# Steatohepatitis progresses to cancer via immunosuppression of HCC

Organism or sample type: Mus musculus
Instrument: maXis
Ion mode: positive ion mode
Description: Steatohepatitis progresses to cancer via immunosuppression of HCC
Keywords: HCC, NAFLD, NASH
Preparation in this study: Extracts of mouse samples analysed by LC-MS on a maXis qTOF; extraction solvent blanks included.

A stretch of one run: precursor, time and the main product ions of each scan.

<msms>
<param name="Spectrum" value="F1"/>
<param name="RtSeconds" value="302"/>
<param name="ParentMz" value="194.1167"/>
<data>
<pt peak_mz="81.0715" relInt="11"/>
<pt peak_mz="95.0861" relInt="11"/>
<pt peak_mz="113.9638" relInt="9"/>
<pt peak_mz="135.0464" relInt="50"/>
<pt peak_mz="136.0446" relInt="12"/>
<pt peak_mz="148.1151" relInt="6"/>
<pt peak_mz="170.0749" relInt="19"/>
<pt peak_mz="171.9595" relInt="9"/>
<pt peak_mz="171.9948" relInt="9"/>
<pt peak_mz="194.1162" relInt="100"/>
</data>
</msms>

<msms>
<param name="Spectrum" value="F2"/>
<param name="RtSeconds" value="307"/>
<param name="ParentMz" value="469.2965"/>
<data>
<pt peak_mz="81.0715" relInt="20"/>
<pt peak_mz="337.2522" relInt="20"/>
<pt peak_mz="355.2637" relInt="69"/>
<pt peak_mz="373.2716" relInt="24"/>
<pt peak_mz="392.2482" relInt="20"/>
<pt peak_mz="410.2588" relInt="70"/>
<pt peak_mz="410.7609" relInt="29"/>
<pt peak_mz="411.2217" relInt="27"/>
<pt peak_mz="419.2636" relInt="84"/>
<pt peak_mz="419.7687" relInt="41"/>
<pt peak_mz="428.2653" relInt="37"/>
<pt peak_mz="428.7689" relInt="26"/>
<pt peak_mz="429.2297" relInt="71"/>
<pt peak_mz="431.2755" relInt="19"/>
<pt peak_mz="447.2404" relInt="80"/>
<pt peak_mz="457.7893" relInt="100"/>
<pt peak_mz="458.2911" relInt="35"/>
<pt peak_mz="465.2523" relInt="70"/>
</data>
</msms>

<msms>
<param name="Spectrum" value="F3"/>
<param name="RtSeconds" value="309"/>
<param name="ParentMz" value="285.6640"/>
<data>
<pt peak_mz="81.0702" relInt="13"/>
<pt peak_mz="131.0898" relInt="13"/>
<pt peak_mz="133.0981" relInt="18"/>
<pt peak_mz="159.1207" relInt="12"/>
<pt peak_mz="178.0917" relInt="19"/>
<pt peak_mz="200.1159" relInt="14"/>
<pt peak_mz="203.0993" relInt="22"/>
<pt peak_mz="215.1185" relInt="72"/>
<pt peak_mz="224.1227" relInt="100"/>
<pt peak_mz="225.1284" relInt="18"/>
<pt peak_mz="233.1302" relInt="67"/>
<pt peak_mz="234.1312" relInt="15"/>
<pt peak_mz="242.1354" relInt="40"/>
<pt peak_mz="251.1409" relInt="78"/>
<pt peak_mz="260.1456" relInt="85"/>
<pt peak_mz="263.1495" relInt="44"/>
<pt peak_mz="272.1542" relInt="41"/>
<pt peak_mz="283.1598" relInt="15"/>
</data>
</msms>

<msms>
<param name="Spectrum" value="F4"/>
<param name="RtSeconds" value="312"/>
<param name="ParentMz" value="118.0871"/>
<data>
<pt peak_mz="117.0739" relInt="11"/>
<pt peak_mz="118.0878" relInt="100"/>
</data>
</msms>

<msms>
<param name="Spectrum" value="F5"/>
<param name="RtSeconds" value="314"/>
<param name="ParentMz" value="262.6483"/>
<data>
<pt peak_mz="131.0869" relInt="9"/>
<pt peak_mz="161.1364" relInt="9"/>
<pt peak_mz="169.0760" relInt="18"/>
<pt peak_mz="182.0962" relInt="13"/>
<pt peak_mz="199.1081" relInt="11"/>
<pt peak_mz="211.0550" relInt="12"/>
<pt peak_mz="215.1237" relInt="10"/>
<pt peak_mz="223.1156" relInt="47"/>
<pt peak_mz="224.1254" relInt="27"/>
<pt peak_mz="225.1685" relInt="10"/>
<pt peak_mz="232.1225" relInt="59"/>
<pt peak_mz="233.1314" relInt="13"/>
<pt peak_mz="241.1278" relInt="100"/>
<pt peak_mz="242.1330" relInt="29"/>
<pt peak_mz="250.1319" relInt="67"/>
<pt peak_mz="251.1375" relInt="12"/>
<pt peak_mz="259.1361" relInt="24"/>
<pt peak_mz="261.1315" relInt="20"/>
</data>
</msms>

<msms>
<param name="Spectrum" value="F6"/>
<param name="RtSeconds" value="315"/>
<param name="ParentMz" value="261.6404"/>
<data>
<pt peak_mz="91.0552" relInt="6"/>
<pt peak_mz="124.9889" relInt="5"/>
<pt peak_mz="164.0782" relInt="7"/>
<pt peak_mz="178.0782" relInt="5"/>
<pt peak_mz="191.1668" relInt="6"/>
<pt peak_mz="200.1043" relInt="6"/>
<pt peak_mz="202.1642" relInt="6"/>
<pt peak_mz="204.1074" relInt="5"/>
<pt peak_mz="205.1000" relInt="8"/>
<pt peak_mz="212.1501" relInt="6"/>
<pt peak_mz="214.1073" relInt="13"/>
<pt peak_mz="221.1330" relInt="5"/>
<pt peak_mz="223.1165" relInt="40"/>
<pt peak_mz="231.0066" relInt="11"/>
<pt peak_mz="232.1231" relInt="68"/>
<pt peak_mz="241.1269" relInt="100"/>
<pt peak_mz="250.1331" relInt="64"/>
<pt peak_mz="259.1383" relInt="26"/>
</data>
</msms>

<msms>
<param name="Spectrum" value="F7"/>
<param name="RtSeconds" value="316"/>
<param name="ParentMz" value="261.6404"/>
<data>
<pt peak_mz="93.0699" relInt="7"/>
<pt peak_mz="143.0547" relInt="9"/>
<pt peak_mz="176.0803" relInt="14"/>
<pt peak_mz="180.0872" relInt="10"/>
<pt peak_mz="200.1087" relInt="7"/>
<pt peak_mz="203.0587" relInt="7"/>
<pt peak_mz="214.1137" relInt="27"/>
<pt peak_mz="222.0964" relInt="19"/>
<pt peak_mz="223.1161" relInt="39"/>
<pt peak_mz="232.1216" relInt="72"/>
<pt peak_mz="239.0192" relInt="11"/>
<pt peak_mz="241.0464" relInt="12"/>
<pt peak_mz="241.1267" relInt="90"/>
<pt peak_mz="243.2112" relInt="7"/>
<pt peak_mz="245.2213" relInt="11"/>
<pt peak_mz="248.1340" relInt="8"/>
<pt peak_mz="250.1329" relInt="100"/>
<pt peak_mz="259.1396" relInt="15"/>
</data>
</msms>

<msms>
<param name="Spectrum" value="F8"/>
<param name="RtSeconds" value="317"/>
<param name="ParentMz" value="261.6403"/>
<data>
<pt peak_mz="79.0242" relInt="9"/>
<pt peak_mz="154.0680" relInt="11"/>
<pt peak_mz="164.0812" relInt="10"/>
<pt peak_mz="174.1386" relInt="10"/>
<pt peak_mz="182.0778" relInt="12"/>
<pt peak_mz="190.8994" relInt="13"/>
<pt peak_mz="195.1050" relInt="12"/>
<pt peak_mz="214.1136" relInt="35"/>
<pt peak_mz="223.1158" relInt="75"/>
<pt peak_mz="230.1193" relInt="11"/>
<pt peak_mz="232.0831" relInt="13"/>
<pt peak_mz="232.1217" relInt="58"/>
<pt peak_mz="240.1204" relInt="13"/>
<pt peak_mz="241.0611" relInt="20"/>
<pt peak_mz="241.1260" relInt="100"/>
<pt peak_mz="248.7312" relInt="11"/>
<pt peak_mz="250.1313" relInt="55"/>
<pt peak_mz="259.1414" relInt="11"/>
</data>
</msms>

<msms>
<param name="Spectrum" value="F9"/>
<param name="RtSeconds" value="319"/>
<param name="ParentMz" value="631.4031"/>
<data>
<pt peak_mz="337.2554" relInt="17"/>
<pt peak_mz="355.2609" relInt="32"/>
<pt peak_mz="356.2678" relInt="15"/>
<pt peak_mz="371.2579" relInt="14"/>
<pt peak_mz="373.2731" relInt="53"/>
<pt peak_mz="391.2836" relInt="21"/>
<pt peak_mz="427.2162" relInt="20"/>
<pt peak_mz="429.2297" relInt="57"/>
<pt peak_mz="445.2301" relInt="49"/>
<pt peak_mz="447.2448" relInt="66"/>
<pt peak_mz="448.2480" relInt="14"/>
<pt peak_mz="463.2319" relInt="21"/>
<pt peak_mz="465.2522" relInt="17"/>
<pt peak_mz="466.2532" relInt="15"/>
<pt peak_mz="481.2453" relInt="48"/>
<pt peak_mz="483.2576" relInt="15"/>
<pt peak_mz="613.3988" relInt="14"/>
<pt peak_mz="631.4070" relInt="100"/>
</data>
</msms>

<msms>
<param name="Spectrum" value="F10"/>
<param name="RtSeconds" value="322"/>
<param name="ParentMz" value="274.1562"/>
<data>
<pt peak_mz="131.0485" relInt="24"/>
<pt peak_mz="150.0638" relInt="24"/>
<pt peak_mz="161.1367" relInt="58"/>
<pt peak_mz="185.0524" relInt="24"/>
<pt peak_mz="194.0969" relInt="27"/>
<pt peak_mz="196.1001" relInt="33"/>
<pt peak_mz="215.1196" relInt="80"/>
<pt peak_mz="218.1252" relInt="26"/>
<pt peak_mz="224.1273" relInt="100"/>
<pt peak_mz="225.1241" relInt="34"/>
<pt peak_mz="233.1286" relInt="65"/>
<pt peak_mz="245.1410" relInt="33"/>
<pt peak_mz="250.1437" relInt="24"/>
<pt peak_mz="251.1446" relInt="24"/>
<pt peak_mz="252.1440" relInt="26"/>
<pt peak_mz="255.1606" relInt="44"/>
<pt peak_mz="263.1494" relInt="67"/>
<pt peak_mz="272.1543" relInt="97"/>
</data>
</msms>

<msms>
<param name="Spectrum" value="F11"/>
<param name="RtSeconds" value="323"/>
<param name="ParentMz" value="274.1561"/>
<data>
<pt peak_mz="102.8601" relInt="15"/>
<pt peak_mz="131.9781" relInt="22"/>
<pt peak_mz="198.0947" relInt="21"/>
<pt peak_mz="205.1142" relInt="16"/>
<pt peak_mz="206.1134" relInt="23"/>
<pt peak_mz="211.0742" relInt="15"/>
<pt peak_mz="215.1182" relInt="20"/>
<pt peak_mz="223.1080" relInt="30"/>
<pt peak_mz="224.1243" relInt="84"/>
<pt peak_mz="233.1270" relInt="100"/>
<pt peak_mz="242.1321" relInt="23"/>
<pt peak_mz="243.8319" relInt="18"/>
<pt peak_mz="263.1521" relInt="41"/>
<pt peak_mz="263.2892" relInt="20"/>
<pt peak_mz="264.8314" relInt="16"/>
<pt peak_mz="265.1191" relInt="18"/>
<pt peak_mz="271.7009" relInt="20"/>
<pt peak_mz="272.1597" relInt="51"/>
</data>
</msms>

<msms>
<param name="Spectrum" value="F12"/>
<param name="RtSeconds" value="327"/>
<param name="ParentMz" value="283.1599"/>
<data>
<pt peak_mz="85.0601" relInt="11"/>
<pt peak_mz="95.0874" relInt="8"/>
<pt peak_mz="157.0699" relInt="8"/>
<pt peak_mz="178.0607" relInt="8"/>
<pt peak_mz="185.0865" relInt="13"/>
<pt peak_mz="196.0934" relInt="19"/>
<pt peak_mz="206.1142" relInt="14"/>
<pt peak_mz="215.1184" relInt="68"/>
<pt peak_mz="224.1238" relInt="100"/>
<pt peak_mz="229.0842" relInt="9"/>
<pt peak_mz="230.0847" relInt="8"/>
<pt peak_mz="233.1291" relInt="97"/>
<pt peak_mz="242.1340" relInt="31"/>
<pt peak_mz="251.1439" relInt="23"/>
<pt peak_mz="263.1530" relInt="25"/>
<pt peak_mz="269.1030" relInt="11"/>
<pt peak_mz="272.1550" relInt="14"/>
<pt peak_mz="274.1538" relInt="38"/>
</data>
</msms>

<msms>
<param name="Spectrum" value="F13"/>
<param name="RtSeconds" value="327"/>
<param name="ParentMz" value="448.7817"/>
<data>
<pt peak_mz="195.1377" relInt="13"/>
<pt peak_mz="213.1615" relInt="13"/>
<pt peak_mz="355.2634" relInt="35"/>
<pt peak_mz="356.2599" relInt="13"/>
<pt peak_mz="401.2587" relInt="12"/>
<pt peak_mz="410.2600" relInt="17"/>
<pt peak_mz="411.2211" relInt="21"/>
<pt peak_mz="419.2598" relInt="19"/>
<pt peak_mz="427.2628" relInt="15"/>
<pt peak_mz="429.2368" relInt="36"/>
<pt peak_mz="430.2376" relInt="13"/>
<pt peak_mz="436.2650" relInt="13"/>
<pt peak_mz="436.7604" relInt="11"/>
<pt peak_mz="437.2784" relInt="27"/>
<pt peak_mz="437.7746" relInt="15"/>
<pt peak_mz="446.2781" relInt="100"/>
<pt peak_mz="446.7803" relInt="43"/>
<pt peak_mz="447.2424" relInt="75"/>
</data>
</msms>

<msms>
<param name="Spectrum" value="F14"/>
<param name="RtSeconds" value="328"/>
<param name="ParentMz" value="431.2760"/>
<data>
<pt peak_mz="95.0846" relInt="7"/>
<pt peak_mz="173.1324" relInt="5"/>
<pt peak_mz="231.1426" relInt="5"/>
<pt peak_mz="279.1705" relInt="6"/>
<pt peak_mz="284.1469" relInt="5"/>
<pt peak_mz="337.2552" relInt="8"/>
<pt peak_mz="355.2567" relInt="13"/>
<pt peak_mz="356.2657" relInt="5"/>
<pt peak_mz="371.1989" relInt="5"/>
<pt peak_mz="373.2740" relInt="5"/>
<pt peak_mz="374.2726" relInt="6"/>
<pt peak_mz="391.2869" relInt="9"/>
<pt peak_mz="409.4810" relInt="5"/>
<pt peak_mz="410.7306" relInt="4"/>
<pt peak_mz="411.2468" relInt="5"/>
<pt peak_mz="429.1541" relInt="6"/>
<pt peak_mz="429.2600" relInt="86"/>
<pt peak_mz="431.2738" relInt="100"/>
</data>
</msms>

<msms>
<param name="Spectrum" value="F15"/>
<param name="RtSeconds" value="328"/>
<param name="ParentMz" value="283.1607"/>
<data>
<pt peak_mz="107.0855" relInt="9"/>
<pt peak_mz="137.9633" relInt="9"/>
<pt peak_mz="176.0795" relInt="8"/>
<pt peak_mz="200.1093" relInt="8"/>
<pt peak_mz="206.1140" relInt="12"/>
<pt peak_mz="215.1180" relInt="47"/>
<pt peak_mz="218.1273" relInt="9"/>
<pt peak_mz="224.1239" relInt="100"/>
<pt peak_mz="233.0835" relInt="9"/>
<pt peak_mz="233.1291" relInt="44"/>
<pt peak_mz="242.1379" relInt="12"/>
<pt peak_mz="251.1462" relInt="13"/>
<pt peak_mz="260.1468" relInt="10"/>
<pt peak_mz="262.8504" relInt="11"/>
<pt peak_mz="265.1542" relInt="9"/>
<pt peak_mz="271.1236" relInt="12"/>
<pt peak_mz="272.1521" relInt="16"/>
<pt peak_mz="274.1619" relInt="10"/>
</data>
</msms>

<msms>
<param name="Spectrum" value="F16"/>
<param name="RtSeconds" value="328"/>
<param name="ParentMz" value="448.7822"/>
<data>
<pt peak_mz="131.0880" relInt="10"/>
<pt peak_mz="177.1263" relInt="10"/>
<pt peak_mz="337.2533" relInt="11"/>
<pt peak_mz="355.2623" relInt="16"/>
<pt peak_mz="356.2656" relInt="13"/>
<pt peak_mz="401.2555" relInt="10"/>
<pt peak_mz="411.2266" relInt="12"/>
<pt peak_mz="419.7714" relInt="10"/>
<pt peak_mz="428.2688" relInt="10"/>
<pt peak_mz="429.2292" relInt="24"/>
<pt peak_mz="429.2729" relInt="10"/>
<pt peak_mz="430.2332" relInt="29"/>
<pt peak_mz="436.2755" relInt="15"/>
<pt peak_mz="437.2753" relInt="45"/>
<pt peak_mz="437.7769" relInt="13"/>
<pt peak_mz="446.2777" relInt="100"/>
<pt peak_mz="446.7776" relInt="44"/>
<pt peak_mz="447.2405" relInt="77"/>
</data>
</msms>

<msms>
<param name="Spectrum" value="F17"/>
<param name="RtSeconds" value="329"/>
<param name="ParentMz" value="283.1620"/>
<data>
<pt peak_mz="95.0861" relInt="9"/>
<pt peak_mz="145.0985" relInt="22"/>
<pt peak_mz="164.0874" relInt="12"/>
<pt peak_mz="176.0823" relInt="9"/>
<pt peak_mz="178.0754" relInt="13"/>
<pt peak_mz="185.0857" relInt="10"/>
<pt peak_mz="185.9369" relInt="14"/>
<pt peak_mz="206.1155" relInt="19"/>
<pt peak_mz="215.1208" relInt="32"/>
<pt peak_mz="223.1195" relInt="10"/>
<pt peak_mz="224.1250" relInt="100"/>
<pt peak_mz="233.1299" relInt="66"/>
<pt peak_mz="242.1312" relInt="12"/>
<pt peak_mz="251.1403" relInt="8"/>
<pt peak_mz="260.1404" relInt="16"/>
<pt peak_mz="263.1507" relInt="18"/>
<pt peak_mz="272.1527" relInt="10"/>
<pt peak_mz="274.1575" relInt="29"/>
</data>
</msms>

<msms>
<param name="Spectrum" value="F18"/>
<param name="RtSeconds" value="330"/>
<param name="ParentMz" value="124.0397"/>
<data>
<pt peak_mz="80.0506" relInt="7"/>
<pt peak_mz="124.0388" relInt="100"/>
</data>
</msms>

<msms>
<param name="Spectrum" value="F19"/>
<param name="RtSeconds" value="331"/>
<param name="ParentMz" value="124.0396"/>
<data>
<pt peak_mz="99.9275" relInt="3"/>
<pt peak_mz="124.0392" relInt="100"/>
</data>
</msms>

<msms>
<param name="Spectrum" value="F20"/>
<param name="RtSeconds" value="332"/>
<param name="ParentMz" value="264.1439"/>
<data>
<pt peak_mz="90.9421" relInt="12"/>
<pt peak_mz="95.0516" relInt="13"/>
<pt peak_mz="147.1186" relInt="19"/>
<pt peak_mz="178.1038" relInt="12"/>
<pt peak_mz="186.0965" relInt="18"/>
<pt peak_mz="205.1043" relInt="30"/>
<pt peak_mz="214.1138" relInt="29"/>
<pt peak_mz="215.1252" relInt="12"/>
<pt peak_mz="221.0828" relInt="14"/>
<pt peak_mz="223.1186" relInt="53"/>
<pt peak_mz="232.1211" relInt="69"/>
<pt peak_mz="233.1236" relInt="17"/>
<pt peak_mz="241.1256" relInt="100"/>
<pt peak_mz="242.1386" relInt="23"/>
<pt peak_mz="243.8683" relInt="16"/>
<pt peak_mz="250.1373" relInt="13"/>
<pt peak_mz="251.1358" relInt="18"/>
<pt peak_mz="253.1331" relInt="25"/>
</data>
</msms>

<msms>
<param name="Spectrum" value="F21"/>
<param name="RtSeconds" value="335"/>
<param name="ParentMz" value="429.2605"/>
<data>
<pt peak_mz="109.1014" relInt="3"/>
<pt peak_mz="120.0865" relInt="3"/>
<pt peak_mz="125.0937" relInt="3"/>
<pt peak_mz="133.0666" relInt="4"/>
<pt peak_mz="147.0874" relInt="4"/>
<pt peak_mz="213.0981" relInt="3"/>
<pt peak_mz="237.1904" relInt="4"/>
<pt peak_mz="278.1602" relInt="3"/>
<pt peak_mz="319.1974" relInt="3"/>
<pt peak_mz="355.2641" relInt="7"/>
<pt peak_mz="373.0583" relInt="3"/>
<pt peak_mz="394.2407" relInt="4"/>
<pt peak_mz="399.7220" relInt="3"/>
<pt peak_mz="401.2387" relInt="5"/>
<pt peak_mz="411.2837" relInt="3"/>
<pt peak_mz="413.3067" relInt="5"/>
<pt peak_mz="426.7728" relInt="3"/>
<pt peak_mz="429.2596" relInt="100"/>
</data>
</msms>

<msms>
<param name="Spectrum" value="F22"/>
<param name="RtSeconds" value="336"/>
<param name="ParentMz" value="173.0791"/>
<data>
<pt peak_mz="116.0791" relInt="11"/>
<pt peak_mz="132.0015" relInt="31"/>
<pt peak_mz="150.0143" relInt="15"/>
<pt peak_mz="155.0413" relInt="19"/>
<pt peak_mz="173.0779" relInt="100"/>
</data>
</msms>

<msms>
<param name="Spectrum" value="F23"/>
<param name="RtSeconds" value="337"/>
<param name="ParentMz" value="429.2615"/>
<data>
<pt peak_mz="133.0965" relInt="6"/>
<pt peak_mz="187.1161" relInt="5"/>
<pt peak_mz="203.1272" relInt="5"/>
<pt peak_mz="215.0806" relInt="5"/>
<pt peak_mz="243.9406" relInt="5"/>
<pt peak_mz="313.2002" relInt="5"/>
<pt peak_mz="315.1798" relInt="8"/>
<pt peak_mz="337.2466" relInt="5"/>
<pt peak_mz="348.1780" relInt="6"/>
<pt peak_mz="353.2380" relInt="13"/>
<pt peak_mz="371.2586" relInt="9"/>
<pt peak_mz="389.1846" relInt="7"/>
<pt peak_mz="389.2682" relInt="9"/>
<pt peak_mz="390.2926" relInt="5"/>
<pt peak_mz="411.2043" relInt="6"/>
<pt peak_mz="411.2887" relInt="7"/>
<pt peak_mz="427.2424" relInt="6"/>
<pt peak_mz="429.2581" relInt="100"/>
</data>
</msms>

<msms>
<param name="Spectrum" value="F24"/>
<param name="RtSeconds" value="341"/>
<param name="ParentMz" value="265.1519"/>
<data>
<pt peak_mz="81.0731" relInt="11"/>
<pt peak_mz="159.0733" relInt="9"/>
<pt peak_mz="170.0769" relInt="9"/>
<pt peak_mz="199.0602" relInt="10"/>
<pt peak_mz="203.0538" relInt="11"/>
<pt peak_mz="206.1122" relInt="13"/>
<pt peak_mz="214.1146" relInt="10"/>
<pt peak_mz="215.1169" relInt="19"/>
<pt peak_mz="217.0712" relInt="15"/>
<pt peak_mz="224.1230" relInt="100"/>
<pt peak_mz="232.1220" relInt="30"/>
<pt peak_mz="233.1295" relInt="25"/>
<pt peak_mz="241.1257" relInt="39"/>
<pt peak_mz="242.1350" relInt="25"/>
<pt peak_mz="245.1379" relInt="15"/>
<pt peak_mz="254.1451" relInt="34"/>
<pt peak_mz="263.1168" relInt="11"/>
<pt peak_mz="263.1523" relInt="28"/>
</data>
</msms>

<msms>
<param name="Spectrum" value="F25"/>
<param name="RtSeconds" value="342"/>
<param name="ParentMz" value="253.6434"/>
<data>
<pt peak_mz="131.0841" relInt="18"/>
<pt peak_mz="169.0693" relInt="15"/>
<pt peak_mz="170.8957" relInt="15"/>
<pt peak_mz="174.0811" relInt="14"/>
<pt peak_mz="183.0834" relInt="16"/>
<pt peak_mz="190.0921" relInt="25"/>
<pt peak_mz="205.0992" relInt="13"/>
<pt peak_mz="206.1072" relInt="20"/>
<pt peak_mz="223.1166" relInt="14"/>
<pt peak_mz="224.1256" relInt="100"/>
<pt peak_mz="230.0451" relInt="15"/>
<pt peak_mz="233.1319" relInt="34"/>
<pt peak_mz="242.1093" relInt="15"/>
<pt peak_mz="242.1387" relInt="63"/>
<pt peak_mz="244.8410" relInt="14"/>
<pt peak_mz="245.1377" relInt="14"/>
<pt peak_mz="251.1105" relInt="18"/>
<pt peak_mz="251.1413" relInt="29"/>
</data>
</msms>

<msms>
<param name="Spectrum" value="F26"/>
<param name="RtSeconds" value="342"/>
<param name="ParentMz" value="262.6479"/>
<data>
<pt peak_mz="128.0242" relInt="7"/>
<pt peak_mz="147.1213" relInt="16"/>
<pt peak_mz="170.0761" relInt="15"/>
<pt peak_mz="185.0883" relInt="8"/>
<pt peak_mz="191.1000" relInt="9"/>
<pt peak_mz="194.1046" relInt="6"/>
<pt peak_mz="203.0538" relInt="7"/>
<pt peak_mz="206.1144" relInt="12"/>
<pt peak_mz="215.0578" relInt="7"/>
<pt peak_mz="215.1174" relInt="9"/>
<pt peak_mz="223.1146" relInt="7"/>
<pt peak_mz="224.1237" relInt="82"/>
<pt peak_mz="233.1277" relInt="44"/>
<pt peak_mz="242.1331" relInt="100"/>
<pt peak_mz="247.0851" relInt="6"/>
<pt peak_mz="251.1409" relInt="22"/>
<pt peak_mz="254.1240" relInt="9"/>
<pt peak_mz="261.1238" relInt="8"/>
</data>
</msms>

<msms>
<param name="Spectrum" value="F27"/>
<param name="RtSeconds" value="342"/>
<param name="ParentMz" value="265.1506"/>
<data>
<pt peak_mz="147.0793" relInt="5"/>
<pt peak_mz="159.1154" relInt="6"/>
<pt peak_mz="169.0686" relInt="13"/>
<pt peak_mz="176.0765" relInt="4"/>
<pt peak_mz="177.0855" relInt="9"/>
<pt peak_mz="197.1011" relInt="6"/>
<pt peak_mz="203.1020" relInt="5"/>
<pt peak_mz="206.1131" relInt="14"/>
<pt peak_mz="213.0760" relInt="5"/>
<pt peak_mz="215.1199" relInt="16"/>
<pt peak_mz="224.1231" relInt="53"/>
<pt peak_mz="233.1296" relInt="82"/>
<pt peak_mz="241.1267" relInt="7"/>
<pt peak_mz="242.1351" relInt="100"/>
<pt peak_mz="243.1379" relInt="10"/>
<pt peak_mz="251.1380" relInt="14"/>
<pt peak_mz="254.1451" relInt="32"/>
<pt peak_mz="263.1458" relInt="21"/>
</data>
</msms>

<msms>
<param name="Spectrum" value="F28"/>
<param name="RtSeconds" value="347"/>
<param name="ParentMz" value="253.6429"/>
<data>
<pt peak_mz="96.0967" relInt="9"/>
<pt peak_mz="115.0554" relInt="12"/>
<pt peak_mz="163.0689" relInt="9"/>
<pt peak_mz="169.0726" relInt="7"/>
<pt peak_mz="171.0732" relInt="7"/>
<pt peak_mz="196.0682" relInt="9"/>
<pt peak_mz="214.1009" relInt="8"/>
<pt peak_mz="218.1150" relInt="8"/>
<pt peak_mz="224.0397" relInt="8"/>
<pt peak_mz="224.1207" relInt="8"/>
<pt peak_mz="233.1289" relInt="16"/>
<pt peak_mz="235.1179" relInt="10"/>
<pt peak_mz="239.0677" relInt="7"/>
<pt peak_mz="240.8307" relInt="8"/>
<pt peak_mz="242.1326" relInt="100"/>
<pt peak_mz="242.1911" relInt="9"/>
<pt peak_mz="242.9927" relInt="8"/>
<pt peak_mz="251.1214" relInt="9"/>
</data>
</msms>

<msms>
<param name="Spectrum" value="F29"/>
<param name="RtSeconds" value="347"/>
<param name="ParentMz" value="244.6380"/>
<data>
<pt peak_mz="81.0705" relInt="4"/>
<pt peak_mz="107.0872" relInt="9"/>
<pt peak_mz="170.0797" relInt="12"/>
<pt peak_mz="184.0944" relInt="4"/>
<pt peak_mz="197.1035" relInt="4"/>
<pt peak_mz="203.0593" relInt="10"/>
<pt peak_mz="203.0953" relInt="6"/>
<pt peak_mz="206.1178" relInt="7"/>
<pt peak_mz="215.1185" relInt="14"/>
<pt peak_mz="224.1263" relInt="54"/>
<pt peak_mz="233.1288" relInt="100"/>
<pt peak_mz="242.1352" relInt="91"/>
</data>
</msms>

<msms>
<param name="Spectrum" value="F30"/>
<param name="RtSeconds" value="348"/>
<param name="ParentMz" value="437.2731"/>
<data>
<pt peak_mz="151.1151" relInt="12"/>
<pt peak_mz="183.1173" relInt="21"/>
<pt peak_mz="185.1310" relInt="14"/>
<pt peak_mz="262.3053" relInt="12"/>
<pt peak_mz="355.2621" relInt="100"/>
<pt peak_mz="356.2685" relInt="38"/>
<pt peak_mz="373.2646" relInt="23"/>
<pt peak_mz="401.7794" relInt="30"/>
<pt peak_mz="407.1682" relInt="28"/>
<pt peak_mz="408.1693" relInt="12"/>
<pt peak_mz="409.1820" relInt="36"/>
<pt peak_mz="410.1834" relInt="22"/>
<pt peak_mz="420.2542" relInt="15"/>
<pt peak_mz="425.1811" relInt="17"/>
<pt peak_mz="427.1971" relInt="29"/>
<pt peak_mz="428.2736" relInt="23"/>
<pt peak_mz="428.7625" relInt="12"/>
<pt peak_mz="432.8053" relInt="16"/>
</data>
</msms>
